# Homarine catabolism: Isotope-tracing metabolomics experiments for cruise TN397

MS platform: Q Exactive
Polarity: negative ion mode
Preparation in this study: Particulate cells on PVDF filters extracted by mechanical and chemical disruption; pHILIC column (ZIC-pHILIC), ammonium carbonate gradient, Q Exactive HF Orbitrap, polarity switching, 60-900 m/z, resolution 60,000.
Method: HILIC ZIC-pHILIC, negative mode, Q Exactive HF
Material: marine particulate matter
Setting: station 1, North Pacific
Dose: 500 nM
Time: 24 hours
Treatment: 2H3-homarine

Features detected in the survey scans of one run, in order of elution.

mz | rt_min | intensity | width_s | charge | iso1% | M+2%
199.074 | 13.09 | 5.5e4 | 17 | - | - | -
164.065 | 13.09 | 4.7e4 | 4 | - | - | -
239.106 | 13.09 | 4.6e4 | 27 | - | - | -
114.055 | 13.09 | 4.2e4 | 37 | - | - | -
110.043 | 13.10 | 1.3e5 | 22 | - | - | -
61.027 | 13.10 | 1.1e5 | 16 | - | - | -
191.093 | 13.10 | 7.9e4 | 25 | - | - | -
176.046 | 13.10 | 6.6e4 | 7 | - | - | -
85.003 | 13.10 | 5.5e4 | 46 | - | - | -
94.956 | 13.10 | 4.2e4 | 14 | - | - | -
100.039 | 13.12 | 1.1e5 | 69 | - | - | -
126.030 | 13.12 | 6.5e4 | 18 | - | - | -
157.012 | 13.12 | 4.8e4 | 46 | - | - | -
113.023 | 13.12 | 4.8e4 | 16 | - | - | -
82.048 | 13.12 | 4.2e4 | 17 | - | - | -
79.029 | 13.14 | 8.9e4 | 73 | - | - | -
137.054 | 13.14 | 5.4e4 | 28 | - | - | -
199.170 | 13.14 | 3.9e4 | 19 | - | - | -
177.040 | 13.15 | 1.1e5 | 11 | - | - | -
165.019 | 13.15 | 5.0e4 | 6 | - | - | -
198.956 | 13.15 | 4.3e4 | 10 | - | - | -
108.936 | 13.17 | 5.3e4 | 19 | - | - | -
228.089 | 13.18 | 8.2e4 | 29 | - | - | -
211.074 | 13.18 | 6.2e4 | 6 | - | - | -
255.100 | 13.18 | 5.3e4 | 12 | - | - | -
115.006 | 13.18 | 4.4e4 | 8 | - | - | -
144.056 | 13.20 | 1.8e5 | 20 | - | - | -
133.040 | 13.20 | 1.4e5 | 53 | - | - | -
135.055 | 13.20 | 1.3e5 | 56 | - | - | -
164.046 | 13.20 | 1.1e5 | 7 | - | - | -
161.083 | 13.20 | 1.1e5 | 12 | - | - | -
117.020 | 13.20 | 9.8e4 | 16 | - | - | -
172.976 | 13.20 | 9.8e4 | 7 | - | - | -
185.083 | 13.20 | 9.0e4 | 5 | - | - | -
180.077 | 13.20 | 4.9e4 | 12 | - | - | -
168.077 | 13.20 | 4.7e4 | 16 | - | - | -
165.041 | 13.21 | 5.5e4 | 6 | - | - | -
228.070 | 13.29 | 6.0e4 | 65 | - | - | -
72.992 | 13.32 | 9.4e4 | 88 | - | - | -
124.040 | 13.32 | 4.5e4 | 16 | - | - | -
158.035 | 13.34 | 6.1e4 | 37 | - | - | -
126.030 | 13.34 | 5.2e4 | 9 | - | - | -
154.061 | 13.34 | 4.9e4 | 18 | - | - | -
175.024 | 13.35 | 4.3e5 | 10 | - | - | -
61.026 | 13.37 | 7.6e4 | 11 | - | - | -
203.057 | 13.40 | 3.9e4 | 13 | - | - | -
115.003 | 13.41 | 7.4e4 | 31 | - | - | -
91.039 | 13.41 | 7.2e4 | 33 | - | - | -
80.024 | 13.41 | 4.4e4 | 12 | - | - | -
89.023 | 13.43 | 1.8e5 | 24 | - | - | -
134.894 | 13.43 | 5.9e4 | 15 | - | - | -
181.014 | 13.43 | 5.9e4 | 9 | - | - | -
123.067 | 13.43 | 4.9e4 | 7 | - | - | -
125.071 | 13.43 | 4.0e4 | 24 | - | - | -
115.006 | 13.44 | 5.3e4 | 18 | - | - | -
215.010 | 13.46 | 4.0e4 | 17 | - | - | -
188.094 | 13.47 | 4.3e4 | 11 | - | - | -
131.044 | 13.47 | 4.2e4 | 12 | - | - | -
122.035 | 13.49 | 3.9e5 | 6 | - | - | -
135.067 | 13.49 | 1.2e5 | 9 | - | - | -
61.027 | 13.49 | 8.3e4 | 22 | - | - | -
99.055 | 13.49 | 5.1e4 | 12 | - | - | -
141.030 | 13.51 | 4.9e4 | 29 | - | - | -
132.029 | 13.51 | 4.8e4 | 7 | - | - | -
172.070 | 13.51 | 4.1e4 | 16 | - | - | -
108.044 | 13.51 | 4.0e4 | 23 | - | - | -
176.057 | 13.52 | 5.9e4 | 31 | - | - | -
176.082 | 13.52 | 5.7e4 | 22 | - | - | -
180.077 | 13.52 | 4.8e4 | 17 | - | - | -
213.089 | 13.58 | 6.9e4 | 11 | - | - | -
61.011 | 13.58 | 3.9e4 | 9 | - | - | -
93.000 | 13.60 | 4.5e4 | 5 | - | - | -
147.056 | 13.60 | 4.1e4 | 16 | - | - | -
82.960 | 13.61 | 7.0e4 | 96 | - | - | -
168.077 | 13.61 | 4.1e4 | 7 | - | - | -
137.035 | 13.63 | 1.5e5 | 62 | - | - | -
100.003 | 13.63 | 7.5e4 | 25 | - | - | -
165.041 | 13.63 | 5.2e4 | 14 | - | - | -
121.059 | 13.63 | 4.6e4 | 12 | - | - | -
211.074 | 13.63 | 4.2e4 | 8 | - | - | -
112.051 | 13.63 | 4.2e4 | 22 | - | - | -
149.035 | 13.63 | 4.2e4 | 8 | - | - | -
61.037 | 13.64 | 7.4e4 | 5 | - | - | -
205.160 | 13.64 | 5.7e4 | 48 | - | - | -
97.003 | 13.64 | 5.6e4 | 41 | - | - | -
112.998 | 13.67 | 1.4e5 | 76 | - | - | -
61.036 | 13.67 | 1.1e5 | 43 | - | - | -
168.041 | 13.67 | 4.7e4 | 16 | - | - | -
80.024 | 13.67 | 4.4e4 | 6 | - | - | -
200.058 | 13.67 | 4.1e4 | 11 | - | - | -
148.961 | 13.69 | 2.4e5 | 81 | - | - | -
256.947 | 13.69 | 4.1e4 | 20 | - | - | -
107.037 | 13.71 | 7.4e4 | 6 | - | - | -
150.959 | 13.74 | 4.0e4 | 16 | - | - | -
115.006 | 13.75 | 5.1e4 | 17 | - | - | -
93.000 | 13.75 | 4.4e4 | 9 | - | - | -
226.899 | 13.75 | 4.2e4 | 26 | - | - | -
191.975 | 13.77 | 6.7e4 | 84 | - | - | -
193.073 | 13.77 | 5.8e4 | 21 | - | - | -
123.030 | 13.77 | 3.9e4 | 16 | - | - | -
96.008 | 13.78 | 1.1e5 | 31 | - | - | -
97.972 | 13.78 | 7.7e4 | 8 | - | - | -
116.034 | 13.78 | 5.9e4 | 22 | - | - | -
86.024 | 13.80 | 4.4e5 | 180 | - | - | -
107.024 | 13.80 | 4.0e5 | 41 | - | - | -
162.067 | 13.80 | 2.8e5 | 34 | - | - | -
177.078 | 13.80 | 2.0e5 | 68 | - | - | -
119.024 | 13.80 | 1.9e5 | 17 | - | - | -
160.051 | 13.80 | 1.8e5 | 27 | - | - | -
117.020 | 13.80 | 1.5e5 | 9 | - | - | -
164.046 | 13.80 | 1.3e5 | 7 | - | - | -
123.019 | 13.80 | 1.2e5 | 43 | - | - | -
216.089 | 13.80 | 1.2e5 | 19 | - | - | -
184.062 | 13.80 | 1.1e5 | 19 | - | - | -
151.051 | 13.80 | 1.0e5 | 6 | - | - | -
151.062 | 13.80 | 9.6e4 | 9 | - | - | -
110.024 | 13.80 | 8.4e4 | 16 | - | - | -
143.036 | 13.80 | 8.3e4 | 30 | - | - | -
142.040 | 13.80 | 8.2e4 | 45 | - | - | -
230.105 | 13.80 | 7.5e4 | 12 | - | - | -
204.089 | 13.80 | 7.4e4 | 84 | - | - | -
154.061 | 13.80 | 6.9e4 | 25 | - | - | -
169.051 | 13.80 | 6.9e4 | 38 | - | - | -
149.054 | 13.80 | 6.5e4 | 41 | - | - | -
135.019 | 13.80 | 6.3e4 | 22 | - | - | -
96.044 | 13.80 | 5.7e4 | 31 | - | - | -
199.074 | 13.80 | 5.5e4 | 21 | - | - | -
176.082 | 13.80 | 5.1e4 | 32 | - | - | -
176.046 | 13.80 | 4.8e4 | 30 | - | - | -
239.106 | 13.80 | 4.5e4 | 29 | - | - | -
108.032 | 13.80 | 3.8e4 | 9 | - | - | -
176.057 | 13.81 | 5.7e4 | 45 | - | - | -
96.984 | 13.81 | 4.2e4 | 29 | - | - | -
135.038 | 13.84 | 5.2e4 | 26 | - | - | -
66.017 | 13.84 | 4.4e4 | 8 | - | - | -
61.027 | 13.86 | 1.0e5 | 40 | - | - | -
99.008 | 13.86 | 5.0e4 | 19 | - | - | -
94.956 | 13.89 | 4.8e4 | 40 | - | - | -
121.059 | 13.89 | 4.7e4 | 13 | - | - | -
153.030 | 13.89 | 4.0e4 | 16 | - | - | -
108.056 | 13.91 | 1.5e5 | 21 | - | - | -
87.019 | 13.91 | 9.3e4 | 74 | - | - | -
98.973 | 13.91 | 4.5e4 | 34 | - | - | -
123.067 | 13.91 | 4.1e4 | 8 | - | - | -
107.037 | 13.92 | 7.4e4 | 31 | - | - | -
95.060 | 13.92 | 6.7e4 | 39 | - | - | -
152.970 | 13.92 | 4.3e4 | 10 | - | - | -
133.984 | 13.94 | 1.3e5 | 80 | - | - | -
179.056 | 13.94 | 1.0e5 | 9 | - | - | -
194.906 | 13.94 | 4.1e4 | 30 | - | - | -
150.959 | 13.95 | 5.8e4 | 32 | - | - | -
147.056 | 13.95 | 4.6e4 | 19 | - | - | -
125.071 | 13.95 | 4.4e4 | 15 | - | - | -
243.100 | 13.95 | 4.3e4 | 6 | - | - | -
159.030 | 13.95 | 4.2e4 | 6 | - | - | -
83.993 | 13.95 | 3.9e4 | 19 | - | - | -
199.062 | 13.98 | 6.4e4 | 26 | - | - | -
119.035 | 13.98 | 6.2e4 | 18 | - | - | -
239.106 | 13.98 | 6.1e4 | 20 | - | - | -
149.962 | 13.98 | 4.4e4 | 15 | - | - | -
200.058 | 13.98 | 4.4e4 | 16 | - | - | -
199.074 | 13.98 | 4.1e4 | 13 | - | - | -
137.054 | 14.00 | 4.5e4 | 23 | - | - | -
132.983 | 14.01 | 4.5e5 | 124 | - | - | -
76.990 | 14.01 | 3.1e5 | 128 | - | - | -
156.942 | 14.01 | 8.4e4 | 31 | - | - | -
134.981 | 14.03 | 1.5e5 | 111 | - | - | -
117.020 | 14.03 | 5.1e4 | 9 | - | - | -
108.045 | 14.05 | 4.1e4 | 14 | - | - | -
96.044 | 14.05 | 4.0e4 | 19 | - | - | -
93.028 | 14.08 | 5.2e4 | 31 | - | - | -
141.030 | 14.09 | 4.9e4 | 7 | - | - | -
165.041 | 14.09 | 4.9e4 | 19 | - | - | -
180.077 | 14.09 | 4.6e4 | 27 | - | - | -
158.035 | 14.09 | 4.1e4 | 22 | - | - | -
213.089 | 14.12 | 5.5e4 | 17 | - | - | -
111.019 | 14.15 | 1.8e5 | 49 | - | - | -
116.034 | 14.15 | 7.7e4 | 8 | - | - | -
88.987 | 14.15 | 6.4e4 | 43 | - | - | -
61.037 | 14.23 | 6.3e4 | 9 | - | - | -
200.986 | 14.23 | 6.2e4 | 12 | - | - | -
80.011 | 14.23 | 5.2e4 | 35 | - | - | -
61.043 | 14.23 | 4.4e4 | 8 | - | - | -
222.930 | 14.23 | 4.2e4 | 19 | - | - | -
61.002 | 14.25 | 3.5e5 | 5 | - | - | -
171.138 | 14.25 | 6.3e4 | 19 | - | - | -
93.028 | 14.25 | 5.3e4 | 19 | - | - | -
126.030 | 14.26 | 5.3e4 | 20 | - | - | -
83.993 | 14.26 | 3.9e4 | 7 | - | - | -
188.094 | 14.29 | 4.3e4 | 16 | - | - | -
206.952 | 14.31 | 1.4e5 | 67 | - | - | -
97.003 | 14.31 | 6.4e4 | 7 | - | - | -
193.073 | 14.31 | 5.9e4 | 24 | - | - | -
154.061 | 14.31 | 4.6e4 | 19 | - | - | -
214.080 | 14.32 | 8.0e4 | 29 | - | - | -
61.004 | 14.34 | 7.8e4 | 18 | - | - | -
259.023 | 14.34 | 5.4e4 | 15 | - | - | -
199.073 | 14.34 | 4.6e4 | 6 | - | - | -
227.058 | 14.34 | 4.1e4 | 16 | - | - | -
75.993 | 14.35 | 2.8e5 | 131 | - | - | -
115.006 | 14.35 | 3.9e4 | 14 | - | - | -
223.046 | 14.38 | 7.7e4 | 9 | - | - | -
85.040 | 14.38 | 5.8e4 | 13 | - | - | -
177.041 | 14.38 | 4.5e4 | 11 | - | - | -
96.984 | 14.38 | 4.1e4 | 7 | - | - | -
148.961 | 14.40 | 2.7e5 | 44 | - | - | -
190.974 | 14.40 | 1.4e5 | 86 | - | - | -
256.947 | 14.40 | 5.1e4 | 13 | - | - | -
84.044 | 14.40 | 5.0e4 | 34 | - | - | -
88.987 | 14.42 | 4.2e4 | 14 | - | - | -
115.050 | 14.42 | 4.0e4 | 12 | - | - | -
119.035 | 14.43 | 5.2e4 | 9 | - | - | -
159.030 | 14.43 | 4.9e4 | 28 | - | - | -
91.039 | 14.45 | 5.7e4 | 29 | - | - | -
135.019 | 14.45 | 4.7e4 | 16 | - | - | -
192.972 | 14.46 | 7.2e4 | 83 | - | - | -
228.089 | 14.46 | 4.8e4 | 8 | - | - | -
176.082 | 14.46 | 4.6e4 | 6 | - | - | -
133.051 | 14.48 | 4.0e5 | 10 | - | - | -
107.024 | 14.48 | 3.6e5 | 36 | - | - | -
73.016 | 14.48 | 2.1e5 | 8 | - | - | -
137.035 | 14.48 | 1.7e5 | 8 | - | - | -
166.062 | 14.48 | 1.2e5 | 16 | - | - | -
150.030 | 14.48 | 1.2e5 | 10 | - | - | -
139.050 | 14.48 | 1.1e5 | 7 | - | - | -
117.019 | 14.48 | 1.0e5 | 5 | - | - | -
121.059 | 14.48 | 6.6e4 | 18 | - | - | -
204.089 | 14.48 | 6.1e4 | 6 | - | - | -
93.045 | 14.48 | 5.6e4 | 11 | - | - | -
97.003 | 14.48 | 5.5e4 | 5 | - | - | -
203.094 | 14.48 | 5.4e4 | 6 | - | - | -
117.045 | 14.48 | 5.3e4 | 28 | - | - | -
80.024 | 14.48 | 5.2e4 | 22 | - | - | -
196.062 | 14.48 | 5.1e4 | 6 | - | - | -
205.073 | 14.48 | 5.1e4 | 50 | - | - | -
169.051 | 14.48 | 5.1e4 | 6 | - | - | -
123.030 | 14.48 | 4.8e4 | 10 | - | - | -
158.035 | 14.48 | 4.7e4 | 5 | - | - | -
82.960 | 14.48 | 4.6e4 | 15 | - | - | -
178.073 | 14.48 | 4.5e4 | 9 | - | - | -
199.062 | 14.48 | 4.3e4 | 8 | - | - | -
93.000 | 14.48 | 4.2e4 | 18 | - | - | -
137.054 | 14.48 | 4.0e4 | 16 | - | - | -
200.094 | 14.49 | 6.8e4 | 19 | - | - | -
167.057 | 14.49 | 5.9e4 | 5 | - | - | -
131.044 | 14.49 | 5.4e4 | 5 | - | - | -
122.071 | 14.49 | 4.8e4 | 19 | - | - | -
149.962 | 14.49 | 4.2e4 | 13 | - | - | -
243.100 | 14.49 | 4.1e4 | 13 | - | - | -
111.055 | 14.57 | 4.2e5 | 170 | - | - | -
226.054 | 14.58 | 4.0e5 | 101 | - | - | -
61.115 | 14.60 | 3.5e5 | 5 | - | - | -
157.015 | 14.61 | 4.4e5 | 218 | - | - | -
158.008 | 14.61 | 4.0e5 | 49 | - | - | -
75.008 | 14.61 | 3.3e5 | 219 | - | - | -
121.029 | 14.63 | 3.1e5 | 5 | - | - | -
81.952 | 14.72 | 3.6e5 | 10 | - | - | -
76.969 | 14.76 | 3.2e5 | 9 | - | - | -
137.940 | 14.78 | 4.3e5 | 11 | - | - | -
249.977 | 14.79 | 4.3e5 | 28 | - | - | -
96.889 | 14.79 | 3.0e5 | 15 | - | - | -
97.965 | 14.79 | 2.8e5 | 14 | - | - | -
138.937 | 14.82 | 3.8e5 | 20 | - | - | -
218.894 | 14.84 | 4.5e5 | 16 | - | - | -
88.003 | 14.84 | 4.1e5 | 20 | - | - | -
67.029 | 14.86 | 3.4e5 | 11 | - | - | -
158.008 | 14.89 | 3.9e5 | 609 | - | - | -
157.123 | 14.89 | 2.0e5 | 21 | - | - | -
91.021 | 14.92 | 3.5e5 | 10 | - | - | -
101.060 | 14.92 | 2.7e5 | 10 | - | - | -
213.073 | 14.93 | 2.3e5 | 14 | - | - | -
61.005 | 14.93 | 1.8e5 | 13 | - | - | -
210.059 | 14.93 | 1.8e5 | 8 | - | - | -
95.979 | 14.93 | 1.6e5 | 139 | - | - | -
146.072 | 14.95 | 2.4e5 | 7 | - | - | -
61.027 | 14.95 | 1.9e5 | 13 | - | - | -
226.054 | 14.96 | 4.2e5 | 59 | - | - | -
217.897 | 14.96 | 1.9e5 | 8 | - | - | -
114.019 | 14.96 | 1.7e5 | 18 | - | - | -
107.037 | 14.96 | 1.5e5 | 10 | - | - | -
173.046 | 14.96 | 1.3e5 | 18 | - | - | -
92.049 | 14.98 | 2.2e5 | 18 | - | - | -
80.916 | 14.98 | 2.0e5 | 9 | - | - | -
87.008 | 15.01 | 2.0e5 | 149 | - | - | -
249.970 | 15.01 | 1.5e5 | 12 | - | - | -
255.233 | 15.01 | 1.3e5 | 70 | - | - | -
141.001 | 15.01 | 1.0e5 | 14 | - | - | -
119.060 | 15.02 | 1.9e5 | 8 | - | - | -
94.029 | 15.04 | 1.8e5 | 29 | - | - | -
161.083 | 15.04 | 9.4e4 | 25 | - | - | -
204.089 | 15.04 | 6.8e4 | 12 | - | - | -
110.024 | 15.06 | 1.0e5 | 24 | - | - | -
94.004 | 15.07 | 1.5e5 | 12 | - | - | -
94.040 | 15.07 | 1.0e5 | 11 | - | - | -
149.054 | 15.07 | 7.0e4 | 10 | - | - | -
157.051 | 15.09 | 4.3e5 | 38 | - | - | -
147.067 | 15.09 | 3.0e5 | 35 | - | - | -
96.056 | 15.09 | 2.4e5 | 30 | - | - | -
161.046 | 15.09 | 2.0e5 | 25 | - | - | -
173.083 | 15.09 | 1.7e5 | 21 | - | - | -
133.040 | 15.09 | 1.6e5 | 14 | - | - | -
190.073 | 15.09 | 1.5e5 | 13 | - | - | -
117.020 | 15.09 | 1.4e5 | 6 | - | - | -
184.062 | 15.09 | 1.2e5 | 8 | - | - | -
135.067 | 15.09 | 1.1e5 | 15 | - | - | -
115.029 | 15.09 | 1.0e5 | 3 | - | - | -
103.998 | 15.09 | 8.6e4 | 6 | - | - | -
200.057 | 15.09 | 7.5e4 | 15 | - | - | -
76.969 | 15.10 | 1.4e5 | 110 | - | - | -
112.014 | 15.10 | 7.8e4 | 10 | - | - | -
82.960 | 15.10 | 6.7e4 | 8 | - | - | -
191.019 | 15.12 | 1.0e5 | 11 | - | - | -
184.976 | 15.13 | 6.6e4 | 7 | - | - | -
127.014 | 15.13 | 5.0e4 | 14 | - | - | -
141.030 | 15.13 | 4.8e4 | 23 | - | - | -
115.006 | 15.15 | 4.6e4 | 17 | - | - | -
169.051 | 15.17 | 7.6e4 | 9 | - | - | -
117.045 | 15.18 | 7.0e4 | 24 | - | - | -
108.044 | 15.18 | 4.4e4 | 27 | - | - | -
148.062 | 15.18 | 4.0e4 | 15 | - | - | -
61.027 | 15.20 | 8.6e4 | 12 | - | - | -
71.013 | 15.21 | 7.5e4 | 22 | - | - | -
85.003 | 15.21 | 5.6e4 | 43 | - | - | -
137.054 | 15.24 | 5.3e4 | 20 | - | - | -
164.057 | 15.24 | 3.9e4 | 6 | - | - | -
166.054 | 15.27 | 1.4e5 | 178 | - | - | -
135.019 | 15.27 | 6.2e4 | 30 | - | - | -
96.019 | 15.27 | 5.2e4 | 13 | - | - | -
243.100 | 15.27 | 4.4e4 | 9 | - | - | -
123.030 | 15.27 | 4.2e4 | 22 | - | - | -
84.008 | 15.29 | 1.8e5 | 9 | - | - | -
198.078 | 15.29 | 1.4e5 | 29 | - | - | -
203.094 | 15.29 | 7.4e4 | 19 | - | - | -
143.036 | 15.29 | 6.0e4 | 34 | - | - | -
176.046 | 15.29 | 5.7e4 | 20 | - | - | -
93.019 | 15.29 | 5.5e4 | 5 | - | - | -
97.003 | 15.29 | 5.4e4 | 11 | - | - | -
99.055 | 15.29 | 4.6e4 | 14 | - | - | -
182.047 | 15.29 | 4.2e4 | 10 | - | - | -
199.074 | 15.29 | 4.0e4 | 7 | - | - | -
226.895 | 15.29 | 3.9e4 | 8 | - | - | -
176.082 | 15.31 | 6.1e4 | 12 | - | - | -
188.094 | 15.31 | 4.4e4 | 25 | - | - | -
131.044 | 15.32 | 4.7e4 | 13 | - | - | -
128.967 | 15.34 | 1.7e5 | 15 | - | - | -
213.089 | 15.35 | 5.7e4 | 8 | - | - | -
205.160 | 15.35 | 5.6e4 | 60 | - | - | -
147.056 | 15.35 | 4.8e4 | 42 | - | - | -
177.041 | 15.35 | 4.2e4 | 21 | - | - | -
61.027 | 15.37 | 8.0e4 | 19 | - | - | -
82.960 | 15.37 | 5.2e4 | 33 | - | - | -
146.046 | 15.37 | 4.9e4 | 18 | - | - | -
141.066 | 15.37 | 4.9e4 | 33 | - | - | -
102.988 | 15.39 | 5.3e4 | 20 | - | - | -
125.071 | 15.39 | 4.4e4 | 38 | - | - | -
80.024 | 15.40 | 6.0e4 | 36 | - | - | -
210.908 | 15.42 | 5.9e4 | 58 | - | - | -
97.972 | 15.42 | 4.4e4 | 45 | - | - | -
199.062 | 15.42 | 4.2e4 | 8 | - | - | -
156.942 | 15.42 | 4.1e4 | 8 | - | - | -
194.906 | 15.47 | 4.8e4 | 21 | - | - | -
61.028 | 15.50 | 6.9e4 | 10 | - | - | -
228.089 | 15.50 | 6.1e4 | 16 | - | - | -
83.993 | 15.50 | 4.6e4 | 30 | - | - | -
121.059 | 15.51 | 5.6e4 | 48 | - | - | -
119.035 | 15.51 | 4.8e4 | 31 | - | - | -
239.106 | 15.51 | 3.9e4 | 4 | - | - | -
61.037 | 15.55 | 6.5e4 | 26 | - | - | -
252.921 | 15.56 | 4.7e4 | 5 | - | - | -
194.930 | 15.58 | 8.8e4 | 33 | - | - | -
200.058 | 15.58 | 5.1e4 | 28 | - | - | -
211.912 | 15.58 | 4.8e4 | 27 | - | - | -
92.013 | 15.58 | 4.4e4 | 17 | - | - | -
162.078 | 15.59 | 7.4e4 | 28 | - | - | -
93.028 | 15.61 | 6.0e4 | 16 | - | - | -
199.074 | 15.61 | 4.7e4 | 8 | - | - | -
167.057 | 15.61 | 4.7e4 | 15 | - | - | -
122.024 | 15.61 | 3.9e4 | 16 | - | - | -
61.001 | 15.62 | 2.3e5 | 8 | - | - | -
255.100 | 15.62 | 4.3e4 | 7 | - | - | -
122.035 | 15.64 | 4.4e5 | 8 | 1 | 6 | 7
158.072 | 15.64 | 5.7e4 | 37 | - | - | -
96.044 | 15.64 | 5.3e4 | 28 | - | - | -
66.017 | 15.64 | 5.1e4 | 8 | - | - | -
155.036 | 15.64 | 4.6e4 | 5 | - | - | -
149.054 | 15.64 | 4.4e4 | 16 | - | - | -
131.044 | 15.64 | 4.2e4 | 24 | - | - | -
115.006 | 15.66 | 4.2e4 | 17 | - | - | -
213.089 | 15.67 | 4.2e4 | 12 | - | - | -
137.054 | 15.67 | 4.1e4 | 19 | - | - | -
214.081 | 15.69 | 6.8e4 | 9 | - | - | -
61.017 | 15.73 | 4.2e5 | 5 | - | - | -
175.024 | 15.73 | 1.7e5 | 10 | - | - | -
213.074 | 15.73 | 9.8e4 | 7 | - | - | -
61.027 | 15.75 | 7.6e4 | 31 | - | - | -
84.044 | 15.80 | 6.0e4 | 85 | - | - | -
123.030 | 15.80 | 4.3e4 | 17 | - | - | -
182.047 | 15.80 | 3.9e4 | 7 | - | - | -
122.035 | 15.81 | 4.3e5 | 5 | - | - | -
147.030 | 15.81 | 7.7e4 | 26 | - | - | -
